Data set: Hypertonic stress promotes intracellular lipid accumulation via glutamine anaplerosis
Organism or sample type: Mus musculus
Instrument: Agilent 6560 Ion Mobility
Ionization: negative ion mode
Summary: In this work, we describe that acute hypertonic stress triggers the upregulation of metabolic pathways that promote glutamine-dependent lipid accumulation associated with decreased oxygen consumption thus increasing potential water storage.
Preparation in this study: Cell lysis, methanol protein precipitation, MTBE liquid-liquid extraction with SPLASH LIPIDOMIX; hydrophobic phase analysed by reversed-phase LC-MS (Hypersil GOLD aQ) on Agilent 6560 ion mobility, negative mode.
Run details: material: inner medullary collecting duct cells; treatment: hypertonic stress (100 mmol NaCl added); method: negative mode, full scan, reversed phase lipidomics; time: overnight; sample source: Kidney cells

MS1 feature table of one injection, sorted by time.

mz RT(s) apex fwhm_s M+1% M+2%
721.6328 722 8.5e3 13 - -
593.4091 723 1.4e4 55 - -
1537.0630 723 8.7e3 9 110 -
895.5687 724 2.4e4 10 - -
1548.0804 724 1.0e4 14 100 60
804.5690 724 8.5e3 24 - -
1529.0820 725 1.1e4 21 - -
937.5439 725 1.0e4 7 - -
623.0309 725 9.1e3 20 - -
1546.1001 725 8.8e3 5 89 -
646.4804 725 8.1e3 4 - -
856.5193 725 7.8e3 6 - -
1634.0853 725 7.7e3 4 - -
835.5637 726 1.8e4 11 - -
534.4894 726 1.8e4 8 - -
1572.1175 726 1.4e4 6 86 51
535.4955 726 1.1e4 6 - -
1570.1053 726 7.8e3 5 98 -
1496.0865 727 2.2e4 8 91 50
1530.0798 727 2.0e4 10 90 49
1611.1058 727 1.8e4 6 90 59
1504.0703 727 1.7e4 9 80 -
1276.0457 727 1.0e4 4 - -
1481.0900 728 2.1e4 7 - -
1495.0601 728 1.0e4 6 - -
1627.1014 728 9.3e3 16 75 -
1651.1031 728 8.9e3 4 - -
751.5171 729 2.2e4 6 - -
1541.0992 729 1.4e4 10 91 -
1524.1045 729 8.9e3 7 - -
807.5276 729 7.8e3 4 - -
637.5754 730 1.7e4 36 - -
902.5908 730 1.4e4 14 62 -
1488.0646 730 1.3e4 7 119 99
670.4818 730 1.2e4 24 - -
1502.0651 730 9.2e3 4 96 -
871.0547 730 8.8e3 63 - -
155.0712 730 8.6e3 54 - -
1430.0820 730 8.0e3 5 84 -
591.0257 730 8.0e3 8 - -
701.4977 730 7.7e3 4 - -
565.5531 731 9.8e3 14 - -
855.0520 731 8.9e3 65 - -
509.0197 731 8.6e3 15 - -
829.0485 731 8.5e3 10 - -
564.5437 731 8.3e3 7 - -
784.5172 732 2.3e4 22 - -
1601.0873 732 2.2e4 12 83 -
441.0102 732 9.0e3 16 - -
813.0493 732 9.0e3 67 - -
806.5889 732 8.9e3 5 - -
863.0545 732 8.8e3 65 - -
795.5235 732 8.6e3 4 - -
555.0228 732 8.1e3 15 - -
663.5928 732 7.9e3 32 - -
567.0217 732 7.8e3 8 - -
677.6078 733 1.6e4 24 52 -
691.0379 733 1.0e4 68 - -
355.0103 733 8.9e3 13 - -
789.0493 733 8.5e3 12 - -
230.9879 733 8.3e3 6 - -
273.1342 733 7.9e3 9 - -
763.0449 733 7.7e3 13 - -
859.0536 733 7.7e3 25 - -
947.0605 733 7.7e3 62 - -
820.5501 734 2.1e4 39 - -
906.6148 734 1.8e4 7 53 -
743.0408 734 8.7e3 11 - -
672.4967 734 8.3e3 16 - -
593.5501 735 2.1e4 9 39 -
863.5536 735 1.2e4 4 - -
1555.0955 735 8.2e3 15 105 -
289.0079 735 8.1e3 6 - -
301.0060 735 8.0e3 6 - -
365.0118 735 7.9e3 8 - -
259.0016 735 7.9e3 16 - -
1641.0948 736 2.3e4 7 91 -
1565.0664 736 2.0e4 5 97 -
1581.1044 736 8.3e3 6 105 -
361.0079 736 7.7e3 13 - -
242.9877 736 7.7e3 7 - -
1634.1332 737 2.0e4 6 104 60
1667.1092 737 1.8e4 6 100 60
920.5634 737 1.7e4 8 57 -
1506.0869 737 1.1e4 15 69 -
635.5499 737 1.1e4 6 - -
796.5434 737 8.4e3 7 - -
896.5622 737 8.2e3 8 - -
144.9920 737 7.7e3 7 - -
705.5156 738 2.1e4 7 44 -
691.5112 738 1.5e4 7 - -
673.4844 738 1.2e4 13 - -
1382.8158 738 1.0e4 6 87 -
1543.1087 738 9.6e3 16 74 -
768.5273 740 1.1e4 22 - -
1444.0485 740 1.1e4 4 99 -
1520.0816 740 9.5e3 7 117 -
1547.0950 741 1.5e4 8 - -
1611.1338 741 1.4e4 16 61 -
662.4766 741 1.0e4 7 - -
849.5654 742 1.6e4 13 - -
731.5312 742 1.2e4 9 - -
737.5371 743 1.3e4 13 - -
1391.0597 745 1.8e4 7 88 43
1625.0663 745 1.2e4 7 99 -
1693.1246 745 9.4e3 9 115 65
1651.0796 746 1.9e4 7 100 64
1575.0665 746 8.5e3 6 110 -
722.6178 747 2.1e4 9 50 -
850.6193 747 1.8e4 7 48 -
1502.1411 747 1.5e4 10 88 -
832.5570 747 1.3e4 6 59 -
1573.1459 747 9.0e3 5 97 -
1520.2744 747 8.9e3 6 104 56
1522.0781 748 2.5e4 19 95 -
1417.0747 748 1.5e4 9 83 46
1601.0696 748 1.2e4 9 124 -
675.5354 749 2.2e4 7 52 -
1564.1184 749 1.7e4 16 - -
1512.0487 749 1.6e4 4 98 -
848.5453 749 1.1e4 15 - -
913.6336 749 9.4e3 7 - -
1462.0297 750 1.6e4 8 107 -
1475.0892 750 1.5e4 14 131 -
1583.0559 750 1.3e4 6 - -
1659.0848 750 7.8e3 6 100 84
1567.0857 751 2.4e4 12 86 -
1609.0687 751 2.2e4 7 106 -
1520.0530 751 1.7e4 7 110 -
798.5602 752 2.2e4 12 - -
1577.0851 752 9.5e3 30 - -
585.4849 752 8.7e3 5 - -
1271.0148 753 1.5e4 5 73 -
721.5018 753 1.4e4 8 - -
797.5341 754 2.1e4 8 - -
522.4896 754 1.9e4 6 38 -
840.5179 754 9.3e3 9 - -
815.5057 755 2.2e4 11 - -
929.5370 755 1.6e4 19 54 -
1420.0401 755 1.3e4 17 89 51
1603.1015 755 1.0e4 25 - -
794.5363 757 2.6e4 13 46 -
1596.1409 757 2.4e4 12 - -
661.5579 757 1.8e4 18 53 -
1565.1182 757 1.5e4 21 103 -
649.5606 757 9.8e3 6 - -
1653.1276 757 8.8e3 14 110 80
1628.1139 757 8.8e3 24 - -
904.5758 758 1.4e4 15 71 -
821.5656 758 9.8e3 13 - -
895.5710 758 7.8e3 5 - -
1621.1313 759 2.5e4 18 - -
726.5107 759 1.4e4 9 - -
1647.1393 759 9.0e3 17 - -
1524.0867 760 1.5e4 24 - -
515.0195 760 8.5e3 24 - -
165.0406 761 1.7e4 8 - -
841.5210 761 1.1e4 13 - -
313.0787 761 9.9e3 6 - -
1549.0956 761 9.2e3 15 76 -
930.5725 761 9.1e3 10 - -
547.0205 761 8.5e3 25 - -
371.0120 761 8.5e3 9 - -
463.0174 761 8.3e3 16 - -
423.0105 761 8.1e3 14 - -
633.0326 761 7.8e3 46 - -
239.0596 762 1.4e4 6 - -
842.5318 762 1.1e4 7 - -
1631.1155 762 8.4e3 6 79 -
401.0091 762 8.3e3 13 - -
391.0073 762 8.3e3 21 - -
681.0367 762 7.9e3 20 - -
307.0034 762 7.9e3 10 - -
531.0206 762 7.8e3 24 - -
896.5647 763 2.5e4 13 - -
782.4981 763 2.5e4 11 41 -
732.5165 763 2.4e4 6 54 -
1518.0811 763 2.2e4 9 88 53
1492.0679 763 1.2e4 10 92 -
832.5115 763 1.1e4 12 79 -
594.5129 763 1.1e4 8 - -
647.5975 763 1.0e4 16 - -
529.0240 763 8.7e3 20 - -
319.0026 763 8.6e3 18 - -
773.0446 763 8.4e3 38 - -
449.0139 763 8.2e3 18 - -
513.0204 763 8.1e3 46 - -
365.0109 763 8.0e3 10 - -
601.0299 763 8.0e3 23 - -
330.9999 763 7.8e3 10 - -
357.0044 763 7.8e3 9 - -
527.0248 763 7.7e3 21 - -
841.5793 764 1.7e4 16 - -
612.5213 764 1.3e4 10 - -
637.5741 764 1.0e4 30 - -
1613.1323 764 9.8e3 14 - -
1578.0993 764 9.0e3 21 - -
637.0335 764 8.5e3 29 - -
497.0195 764 8.4e3 19 - -
339.0076 764 8.3e3 21 - -
